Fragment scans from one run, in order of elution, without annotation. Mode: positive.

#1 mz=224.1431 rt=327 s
strong (>30%): 91.054 93.070 121.067 165.056
medium (5-30%): 79.054 80.049 82.036 92.058 93.086 94.046 98.060 98.986 103.052 106.062 108.052 118.086 118.101 119.071 120.062 135.052 138.061 140.034 146.971 158.961 163.026 164.044 165.191 166.057 168.929 179.977 182.955 183.065 196.971 202.100 209.031 222.111

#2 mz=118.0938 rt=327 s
strong (>30%): 89.036 103.054 108.957

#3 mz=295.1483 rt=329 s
strong (>30%): 120.081
medium (5-30%): 84.082 103.054 110.075 121.076 122.045 130.065 131.048 145.051 148.063 149.022 155.010 155.071 158.093 178.946 183.148 184.075 185.104 186.101 190.933 197.113 199.034 201.085 208.063 212.065 214.098 220.046 223.120 227.943 234.114 236.088 251.134 252.917 253.926 258.147 288.100

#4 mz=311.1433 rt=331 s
strong (>30%): 84.044 91.054 121.075 136.075 165.055 182.071 208.063
medium (5-30%): 85.051 102.058 120.057 130.053 136.097 144.046 148.061 156.102 165.121 166.051 168.923 176.084 182.084 183.086 188.114 189.087 194.954 213.087 213.121 214.060 219.882 227.985 233.105 238.152 248.094 249.992 250.116 275.117 299.159

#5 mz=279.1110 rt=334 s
strong (>30%): 121.078 149.022 176.983
medium (5-30%): 84.042 94.067 105.057 121.026 133.021 135.949 136.825 136.954 148.988 150.024 153.955 154.091 154.963 158.973 173.054 177.004 177.985 178.982 178.999 188.093 193.086 194.015 195.009 199.056 201.042 202.989 203.005 219.059 232.114 233.092 236.031 266.087 279.114

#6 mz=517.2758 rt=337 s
strong (>30%): 121.076 250.119
medium (5-30%): 187.088 232.110 251.121
weak (<5%): 104.050 186.103 232.127 233.093 233.111

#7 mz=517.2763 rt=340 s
strong (>30%): 121.077 250.118
medium (5-30%): 232.108 233.092 251.122
weak (<5%): 84.044 104.050 122.080 130.050 186.105 187.085 233.109 250.166

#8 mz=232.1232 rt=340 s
strong (>30%): 85.029
medium (5-30%): 173.082
weak (<5%): 144.104 174.084 195.076

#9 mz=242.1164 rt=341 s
strong (>30%): 94.064 97.025 118.061 122.063 175.086 187.086 188.089 197.174 205.097 206.100
medium (5-30%): 80.015 80.943 94.077 95.067 104.051 108.044 123.039 146.956 147.090 152.958 160.125 170.083 180.103 180.129 181.135 183.992 184.925 185.982 192.084 197.029 204.081 206.049 218.987 222.021 225.162 227.135

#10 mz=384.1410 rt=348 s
strong (>30%): 252.073
medium (5-30%): 136.062 148.063 162.077 188.057 192.051 253.075
weak (<5%): 189.061 206.068 234.062 252.127

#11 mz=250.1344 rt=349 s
strong (>30%): 77.039 93.058 103.055 115.050 121.059 121.074 130.051 130.062 136.062 146.096 151.080 167.083 187.090 188.013 191.070 193.083 216.139 232.052 232.108
medium (5-30%): 79.055 86.106 91.053 93.085 109.072 116.969 123.039 125.068 131.048 133.060 148.988 170.988 193.097 195.117 198.074 221.087 226.920

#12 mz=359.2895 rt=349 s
strong (>30%): 84.080 121.070 129.107 158.055 183.151 228.166 296.937
medium (5-30%): 91.055 99.006 137.072 152.115 156.087 157.079 160.024 162.056 166.050 178.103 182.043 182.055 186.110 190.164 202.087 203.028 211.168 219.150 227.195 227.941 229.063 239.044 248.118 250.118 251.869 276.091 300.115 330.182 357.215

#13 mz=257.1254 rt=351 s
strong (>30%): 106.063 121.073 158.965 176.984 199.100
medium (5-30%): 84.045 85.029 94.068 107.974 110.069 115.052 119.028 131.055 133.103 134.062 135.113 136.036 137.104 146.058 149.109 155.071 156.031 157.087 157.096 158.013 170.080 170.091 174.987 191.995 197.087 203.006 206.141 210.108 211.123 220.885 241.105

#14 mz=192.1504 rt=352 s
strong (>30%): 105.069 133.065 135.046
medium (5-30%): 77.018 79.067 82.058 89.036 89.047 90.046 91.056 91.071 95.052 103.055 107.048 109.024 118.041 118.911 122.039 123.039 132.054 134.068 135.063 171.032 188.925
weak (<5%): 79.054 89.923 103.043 106.013 106.075 106.087 118.051 137.020 147.079 150.196 155.974 165.020

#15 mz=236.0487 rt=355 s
strong (>30%): 121.078 125.001 148.113 148.988 176.983 177.057 193.029 214.112
medium (5-30%): 97.008 100.969 102.055 104.063 105.051 113.033 117.936 119.049 143.015 143.070 149.068 152.998 153.013 153.044 154.068 158.121 160.949 165.954 170.908 174.004 175.021 175.072 175.113 187.084 190.101 191.048 220.032 220.085

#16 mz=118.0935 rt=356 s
strong (>30%): 90.906 96.032 97.977 105.038
medium (5-30%): 93.931

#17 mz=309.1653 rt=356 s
strong (>30%): 84.046 84.083 93.057 94.064 96.043 104.063 108.044 110.071 124.038 130.072 132.035 135.090 148.087 149.038 156.091 161.111 170.033 170.079 175.127 178.044 184.075 189.057 192.092 199.923 209.053 219.873 228.764 233.171 235.176 255.042 264.121 265.107 276.114 277.137 282.872 309.164

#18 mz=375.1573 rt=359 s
strong (>30%): 145.078 229.061 230.065
medium (5-30%): 83.061 84.045 118.081 120.049 130.067 137.034 145.105 149.070 155.054 156.070 158.092 169.100 185.070 201.065 202.068 212.063 228.123 246.087 247.089 265.045 274.042 275.135 286.131 329.145 333.903 335.247 348.111 356.145 356.159 357.128 357.197 361.222 363.165

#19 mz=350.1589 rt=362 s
strong (>30%): 130.065 203.081 204.066 205.072
medium (5-30%): 84.044 103.055 115.054 130.050 131.071 132.080 133.083 134.059 158.060 160.077 161.089 175.088 176.071 176.090 186.056 187.065 193.096 203.101 204.092 205.059 221.092 286.119 287.102 314.113 315.096 332.106 332.122 333.107
weak (<5%): 159.066 269.093 287.127 304.133

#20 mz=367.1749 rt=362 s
strong (>30%): 118.067 146.062 188.069 205.097 229.096 276.122 331.129 332.121 349.139
medium (5-30%): 84.049 108.047 121.030 127.987 130.074 138.049 144.094 145.084 146.077 152.068 156.084 168.078 185.048 199.032 209.108 219.114 220.150 222.101 224.107 225.906 230.091 230.101 270.130 272.086 305.151 334.121 360.980

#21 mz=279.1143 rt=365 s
strong (>30%): 149.022 176.986 219.060
medium (5-30%): 77.037 87.039 118.943 120.066 130.980 131.052 132.998 133.085 136.058 136.953 149.040 149.987 153.071 153.958 158.973 159.990 162.036 163.978 177.002 177.990 180.978 194.997 196.001 197.012 200.004 201.046 202.998 205.013 221.012 231.117 232.103 260.037 260.150

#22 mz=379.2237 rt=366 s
strong (>30%): 87.043 95.061 108.042 116.072 120.079 130.065 146.061 154.123 157.081 158.984 159.096 185.054 188.105 202.106 205.094 206.054 215.110 221.026 224.001 232.110 233.114 233.151 249.114 253.107 268.929 273.973 277.112 282.021 283.163 287.015 294.146 296.140 337.981 343.188 360.112 363.903

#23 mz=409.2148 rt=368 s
strong (>30%): 146.060 188.071 205.098
medium (5-30%): 118.065 144.080 159.091 170.059 189.074 206.101
weak (<5%): 132.081 142.066 143.074 147.065 188.097

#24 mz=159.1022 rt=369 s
strong (>30%): 89.041 115.053 117.056 130.064 132.082
medium (5-30%): 73.936 86.096 90.043 90.098 91.054 99.022 102.044 104.963 116.047 117.075 118.063 121.027 122.038 131.065 132.103 133.087 140.042 142.062 142.089 143.074 143.092 144.079 148.962
weak (<5%): 103.072 117.160 117.837 132.854 140.051 141.058

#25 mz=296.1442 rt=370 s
strong (>30%): 84.044 120.045 122.060 130.050 135.055 136.062 150.055 151.062 167.082 201.065 233.092
medium (5-30%): 95.049 119.036 129.066 152.065 166.072 168.083 173.072 174.077 189.104 219.076 232.109 233.125 234.095 246.090 247.071 253.081 264.096 278.115 279.097
weak (<5%): 102.054 106.066 107.060 121.046 145.076 189.067

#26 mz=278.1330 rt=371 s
strong (>30%): 149.022 176.985 233.097
medium (5-30%): 85.046 96.055 100.968 119.004 122.061 136.950 145.080 148.991 149.039 150.057 151.960 153.958 162.968 165.985 171.037 173.048 177.067 179.004 180.979 195.002 197.009 201.059 203.000 203.078 216.099 217.062 219.076 227.019 231.109 239.090 245.091 247.073 262.072

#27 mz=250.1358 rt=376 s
strong (>30%): 84.044 121.077 162.055 193.081 233.115
medium (5-30%): 89.947 92.051 95.061 96.079 103.955 104.051 104.063 106.065 109.958 115.091 118.066 120.019 123.058 130.061 131.060 139.965 143.081 146.061 149.999 154.087 166.943 170.079 178.103 185.036 187.090 210.972 222.062 223.028 232.108 235.112 248.120

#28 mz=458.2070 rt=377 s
strong (>30%): 175.084 250.119 374.134 422.160 423.162
medium (5-30%): 84.048 84.080 107.039 110.072 124.070 129.065 150.054 164.074 166.080 173.075 181.111 182.101 203.085 208.058 220.080 238.073 242.083 255.023 305.943 313.142 314.075 322.123 328.163 353.164 389.197 400.142 404.150 406.163 440.164 440.179 441.188

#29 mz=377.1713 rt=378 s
strong (>30%): 84.045 86.060 86.096 91.056 98.060 103.038 130.057 147.077 154.126 176.078 200.124 200.138 202.110 228.068 228.106 238.122 240.073 288.139 295.166 310.984 313.123 325.176
medium (5-30%): 98.101 114.116 116.984 120.101 121.050 125.092 125.113 192.037 230.186 306.865 309.057 358.191 359.133 359.146

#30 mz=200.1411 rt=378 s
strong (>30%): 98.060 118.103 154.121
medium (5-30%): 80.050 84.960 92.058 93.067 107.947 113.964 118.043 119.066 133.985 134.972 141.043 141.963 143.138 143.976 148.990 153.087 153.956 155.124 156.142 161.856 163.056 168.080 174.051 177.958 179.077 181.045 182.060 184.089 184.971 186.049 194.096
